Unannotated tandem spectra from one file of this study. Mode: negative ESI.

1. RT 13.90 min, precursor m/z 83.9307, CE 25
<5%: m/z 68.001, 81.034
>20%: m/z 83.931

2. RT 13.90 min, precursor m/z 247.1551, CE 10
<5%: m/z 87.008, 116.928, 167.034, 178.948, 179.936, 200.880, 230.984
>20%: m/z 247.155

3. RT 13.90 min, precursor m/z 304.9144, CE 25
>20%: m/z 146.961, 174.956

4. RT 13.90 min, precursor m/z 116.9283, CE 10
<5%: m/z 99.925
>20%: m/z 116.928

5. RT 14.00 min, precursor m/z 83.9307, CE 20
<5%: m/z 68.001, 81.034
>20%: m/z 83.931

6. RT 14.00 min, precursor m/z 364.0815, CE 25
<5%: m/z 284.041, 318.075
5-20%: m/z 218.116, 253.107, 297.097
>20%: m/z 252.104, 296.094

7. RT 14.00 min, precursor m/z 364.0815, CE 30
<5%: m/z 250.106, 274.086
5-20%: m/z 253.107, 284.041, 297.097
>20%: m/z 218.116, 252.104, 296.094

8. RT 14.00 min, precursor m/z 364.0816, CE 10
<5%: m/z 318.076
5-20%: m/z 297.097
>20%: m/z 296.094, 364.081

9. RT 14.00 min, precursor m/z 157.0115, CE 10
5-20%: m/z 157.011
>20%: m/z 89.024

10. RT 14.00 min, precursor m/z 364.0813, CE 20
<5%: m/z 318.076
5-20%: m/z 252.104, 297.097
>20%: m/z 296.094

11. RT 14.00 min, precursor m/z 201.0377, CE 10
>20%: m/z 89.024, 201.038

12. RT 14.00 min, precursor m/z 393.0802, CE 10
<5%: m/z 174.956, 217.048, 324.884
>20%: m/z 393.080

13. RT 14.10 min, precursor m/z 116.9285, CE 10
<5%: m/z 71.050, 74.025, 99.925
>20%: m/z 116.928

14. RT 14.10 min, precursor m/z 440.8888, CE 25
<5%: m/z 305.917
5-20%: m/z 145.931, 235.926, 237.923
>20%: m/z 174.956, 304.914

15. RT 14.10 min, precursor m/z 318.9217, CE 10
5-20%: m/z 173.995, 238.964
>20%: m/z 172.991

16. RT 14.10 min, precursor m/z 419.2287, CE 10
<5%: m/z 146.982, 157.011, 282.957, 350.943
>20%: m/z 419.228

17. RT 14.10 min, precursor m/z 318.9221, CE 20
<5%: m/z 174.956
5-20%: m/z 173.995, 194.975
>20%: m/z 172.992

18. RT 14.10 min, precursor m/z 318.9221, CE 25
5-20%: m/z 93.035, 173.995, 194.975
>20%: m/z 172.992

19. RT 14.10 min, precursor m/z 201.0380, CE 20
>20%: m/z 89.024

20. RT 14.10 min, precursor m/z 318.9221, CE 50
<5%: m/z 94.038
5-20%: m/z 79.957, 148.970, 150.985, 172.992
>20%: m/z 93.035

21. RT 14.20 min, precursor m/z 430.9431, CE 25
<5%: m/z 384.937
5-20%: m/z 173.995, 256.944, 304.980, 351.988
>20%: m/z 172.991, 271.029, 350.985

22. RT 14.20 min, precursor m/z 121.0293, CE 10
<5%: m/z 119.980, 120.045, 120.056, 121.065
>20%: m/z 121.029

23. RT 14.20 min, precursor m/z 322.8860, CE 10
5-20%: m/z 126.905, 277.144
>20%: m/z 172.991, 322.885

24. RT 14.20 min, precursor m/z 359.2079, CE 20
<5%: m/z 113.023, 154.995, 164.926, 172.991, 203.903, 247.893, 291.883, 303.920, 341.197, 342.201
>20%: m/z 359.207

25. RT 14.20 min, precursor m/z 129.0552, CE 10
<5%: m/z 83.930, 84.938, 84.985, 85.029, 85.065, 101.941
>20%: m/z 129.055

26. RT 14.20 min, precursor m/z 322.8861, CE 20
5-20%: m/z 126.905, 173.995, 174.956, 322.885
>20%: m/z 172.991

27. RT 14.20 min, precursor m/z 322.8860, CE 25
<5%: m/z 173.994
5-20%: m/z 126.905, 174.956
>20%: m/z 172.991

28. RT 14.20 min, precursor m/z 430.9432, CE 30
<5%: m/z 93.035, 272.032
5-20%: m/z 173.995, 256.944, 304.980
>20%: m/z 172.991, 271.029, 350.986

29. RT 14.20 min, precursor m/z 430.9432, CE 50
5-20%: m/z 79.957, 173.995, 228.949, 304.980
>20%: m/z 93.035, 172.991, 243.034, 271.029

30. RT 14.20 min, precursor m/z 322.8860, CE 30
<5%: m/z 173.994
5-20%: m/z 93.034, 126.905
>20%: m/z 172.991

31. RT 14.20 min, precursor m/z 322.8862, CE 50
5-20%: m/z 79.957, 94.038, 146.961
>20%: m/z 93.034, 126.905, 172.991

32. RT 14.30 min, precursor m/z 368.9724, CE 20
<5%: m/z 173.995
>20%: m/z 172.991

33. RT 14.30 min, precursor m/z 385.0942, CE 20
<5%: m/z 173.995
>20%: m/z 172.991

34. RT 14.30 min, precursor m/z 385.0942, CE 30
<5%: m/z 93.034, 173.995
>20%: m/z 172.991

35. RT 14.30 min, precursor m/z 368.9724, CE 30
<5%: m/z 173.995
5-20%: m/z 93.035
>20%: m/z 172.991

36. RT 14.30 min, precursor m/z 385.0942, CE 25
<5%: m/z 173.995
>20%: m/z 172.991

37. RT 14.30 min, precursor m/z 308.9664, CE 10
<5%: m/z 173.995
5-20%: m/z 212.984, 240.978
>20%: m/z 172.991, 214.979, 308.966

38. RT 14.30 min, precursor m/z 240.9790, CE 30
5-20%: m/z 79.957, 173.995
>20%: m/z 93.035, 172.991

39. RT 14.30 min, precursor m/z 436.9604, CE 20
5-20%: m/z 152.996
>20%: m/z 172.991, 368.971

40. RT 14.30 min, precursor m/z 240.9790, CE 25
5-20%: m/z 93.034, 173.995
>20%: m/z 172.991

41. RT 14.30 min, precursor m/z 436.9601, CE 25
<5%: m/z 173.995
5-20%: m/z 368.972
>20%: m/z 172.991

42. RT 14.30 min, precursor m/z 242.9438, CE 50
<5%: m/z 90.971
>20%: m/z 118.966, 146.961

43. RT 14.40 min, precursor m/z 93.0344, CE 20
<5%: m/z 65.039
>20%: m/z 93.034

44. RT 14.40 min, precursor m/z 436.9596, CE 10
5-20%: m/z 172.991, 369.974
>20%: m/z 368.971

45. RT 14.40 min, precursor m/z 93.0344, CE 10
<5%: m/z 92.928
>20%: m/z 93.034

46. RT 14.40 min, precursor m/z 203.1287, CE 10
<5%: m/z 130.087, 156.999
>20%: m/z 203.128

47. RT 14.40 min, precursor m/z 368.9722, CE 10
<5%: m/z 173.995
>20%: m/z 172.991, 368.971

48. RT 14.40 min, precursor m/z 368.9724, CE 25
<5%: m/z 173.995
>20%: m/z 172.991

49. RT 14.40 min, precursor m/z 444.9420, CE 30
<5%: m/z 173.995
5-20%: m/z 178.994
>20%: m/z 172.991

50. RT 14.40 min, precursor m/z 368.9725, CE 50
<5%: m/z 94.038
5-20%: m/z 79.957
>20%: m/z 93.035, 172.991

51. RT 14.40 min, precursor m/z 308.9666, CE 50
<5%: m/z 94.038, 173.995
5-20%: m/z 79.957
>20%: m/z 93.035, 172.991

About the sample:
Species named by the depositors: Homo sapiens
Project: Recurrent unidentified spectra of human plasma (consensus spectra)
